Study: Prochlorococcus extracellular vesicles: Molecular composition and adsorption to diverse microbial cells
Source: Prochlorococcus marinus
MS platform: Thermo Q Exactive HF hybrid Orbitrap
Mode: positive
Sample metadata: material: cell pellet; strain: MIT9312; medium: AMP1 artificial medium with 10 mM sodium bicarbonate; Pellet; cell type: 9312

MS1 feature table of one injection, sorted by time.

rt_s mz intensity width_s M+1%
605 256.987 8.3e4 7 -
605 223.977 8.0e4 41 -
605 276.919 5.8e4 5 -
606 85.040 1.6e5 121 -
607 147.100 5.9e5 20 -
607 240.023 3.6e5 30 24
607 198.997 1.9e5 12 20
607 187.144 9.0e4 18 -
607 173.128 8.7e4 14 -
607 209.129 6.9e4 17 -
607 256.955 5.4e4 10 -
608 149.112 8.9e4 20 -
608 235.143 6.7e4 20 -
608 182.996 6.6e4 13 -
609 214.974 7.6e4 17 -
609 272.970 6.9e4 52 -
609 183.073 6.3e4 12 -
610 132.066 1.2e5 9 -
610 164.126 1.2e5 19 -
610 114.055 8.1e4 12 -
610 255.953 7.0e4 15 -
610 168.025 5.9e4 64 -
611 391.094 2.5e5 66 -
611 180.999 1.2e5 15 -
611 313.996 9.2e4 17 -
611 188.055 7.3e4 33 -
612 149.027 1.5e5 8 -
612 113.091 1.2e5 113 -
612 354.051 9.1e4 45 -
612 229.049 9.0e4 8 -
612 175.108 8.5e4 12 -
613 338.342 1.2e5 114 -
613 270.076 1.0e5 8 -
613 208.093 8.2e4 10 -
613 207.059 7.7e4 13 -
613 587.453 7.5e4 104 -
613 249.120 6.1e4 7 -
614 228.207 2.0e5 22 -
614 237.955 8.4e4 28 -
614 266.083 7.8e4 12 -
614 112.062 5.9e4 69 -
614 240.986 8.0e4 33 -
614 186.222 7.1e4 106 -
615 223.116 4.2e5 682 -
615 244.264 2.1e5 118 -
615 133.105 1.6e5 117 -
615 223.192 8.1e4 31 -
616 224.128 3.1e5 87 -
616 221.128 1.9e5 34 -
616 786.165 1.4e5 17 29
616 129.139 1.2e5 25 -
616 272.295 8.7e4 115 -
616 223.039 6.6e4 50 -
616 96.064 5.4e4 17 -
618 209.052 2.2e5 71 -
618 167.154 7.2e4 106 -
619 247.058 3.6e5 8 -
619 276.093 6.1e4 55 -
619 224.113 5.6e4 7 -
621 219.989 2.7e5 31 -
621 183.075 2.0e5 11 -
621 253.965 1.1e5 31 -
621 127.098 9.3e4 110 -
621 126.077 6.8e4 26 -
621 310.054 6.0e4 7 -
622 142.098 3.3e5 38 -
622 531.201 9.0e4 33 -
622 195.974 8.0e4 52 -
623 154.072 1.7e5 16 -
623 140.068 6.5e4 39 -
624 148.097 3.1e5 45 -
624 185.077 5.4e4 54 -
625 274.057 1.1e5 29 -
625 223.987 9.1e4 53 -
625 208.039 8.7e4 111 -
625 267.976 7.3e4 52 -
626 95.061 6.2e5 236 -
626 275.091 2.9e5 62 -
626 318.103 1.8e5 10 -
626 186.944 1.2e5 53 -
626 146.118 9.8e4 81 -
626 143.067 9.1e4 61 -
626 230.140 8.6e4 206 -
626 288.056 8.1e4 13 -
626 245.186 7.5e4 124 -
626 220.990 7.5e4 27 -
626 238.951 6.7e4 26 -
626 125.090 6.3e4 111 -
626 128.107 5.5e4 70 -
627 255.107 9.4e4 9 -
627 131.126 5.9e4 47 -
628 316.160 1.1e5 10 -
628 285.030 6.2e4 63 -
628 99.069 5.5e4 93 -
629 277.089 5.4e5 11 11
629 289.089 2.0e5 15 -
629 272.134 1.6e5 11 -
629 299.059 8.6e4 10 -
630 457.112 9.5e4 21 -
631 225.207 3.2e5 238 -
631 199.181 5.4e4 72 -
632 346.027 6.7e4 6 -
632 112.076 6.3e4 111 -
633 306.047 1.6e5 10 -
633 353.936 1.4e5 56 -
634 307.081 5.1e5 10 20
634 155.129 1.4e5 110 -
634 453.051 9.2e4 8 -
634 305.138 9.1e4 7 -
634 323.058 5.7e4 17 -
635 128.118 4.1e5 124 -
635 266.067 3.0e5 10 -
635 367.094 2.8e5 63 -
635 449.147 2.6e5 60 -
635 178.072 2.2e5 13 -
635 156.042 6.3e4 63 -
635 309.041 1.6e5 78 -
635 373.093 8.8e4 54 -
635 192.138 6.7e4 46 -
635 220.170 5.5e4 77 -
635 205.108 5.5e4 61 -
638 385.129 6.0e5 10 16
638 259.008 1.3e5 26 -
638 263.074 1.1e5 13 -
639 165.077 6.2e4 44 -
639 452.147 5.7e4 55 -
639 140.038 5.3e4 17 -
640 204.049 6.8e4 8 -
641 264.068 1.0e5 9 -
641 192.087 9.0e4 13 -
641 200.088 5.9e4 7 -
642 180.062 4.0e5 9 13
642 102.055 3.4e5 8 -
642 221.088 2.4e5 9 -
642 224.088 2.1e5 9 -
642 223.054 1.7e5 10 21
642 193.063 1.2e5 85 -
642 204.010 1.0e5 9 -
642 304.060 1.0e5 9 -
642 263.034 8.1e4 8 -
642 140.045 7.5e4 12 -
642 386.089 6.8e4 5 -
642 214.067 6.2e4 5 -
642 164.029 5.6e4 7 -
643 130.047 3.5e5 10 -
643 234.070 1.3e5 9 -
643 171.074 6.6e4 7 -
644 143.120 8.7e4 116 -
644 321.025 6.8e4 7 -
645 193.057 1.2e5 108 -
645 123.007 5.4e4 53 -
646 226.103 6.9e4 63 -
648 199.006 8.7e4 62 -
648 137.984 8.2e4 61 -
648 174.087 6.6e4 22 -
648 155.982 5.6e4 54 -
649 161.999 9.6e4 55 -
649 237.001 7.6e4 53 -
649 146.081 7.5e4 15 -
649 180.052 6.3e4 9 -
650 197.008 5.6e5 58 -
650 313.000 3.2e5 59 -
650 241.019 2.0e5 57 -
650 166.082 1.3e5 61 -
650 437.997 8.3e4 56 -
650 221.987 7.9e4 20 -
650 222.057 6.9e4 59 -
650 439.995 6.0e4 16 -
651 238.988 2.1e5 20 -
651 187.108 8.8e4 59 -
651 302.925 6.6e4 18 -
652 231.983 1.4e5 55 -
652 394.007 6.0e4 51 -
652 238.951 5.5e4 20 -
653 221.023 5.0e5 53 24
653 122.007 3.7e5 58 -
653 303.959 8.3e4 18 -
654 239.021 5.2e5 58 -
654 239.985 1.9e5 54 -
654 236.953 1.5e5 20 -
654 120.973 1.3e5 54 -
654 314.997 9.3e4 54 -
654 528.353 5.6e4 100 -
655 165.030 6.0e4 64 -
656 237.987 4.5e5 53 -
656 186.160 8.4e4 57 -
656 125.045 7.3e4 101 -
656 233.063 6.3e4 15 -
656 352.980 5.7e4 22 -
656 118.123 4.9e5 36 -
656 128.954 4.4e5 61 -
656 167.013 1.2e5 105 -
656 144.928 7.3e4 61 -
656 214.191 6.3e4 43 -
656 218.955 5.4e4 12 -
657 346.098 3.2e5 10 20
657 183.072 9.6e4 33 -
657 189.062 8.7e4 110 -
657 179.997 6.4e4 54 -
658 165.064 1.5e5 57 -
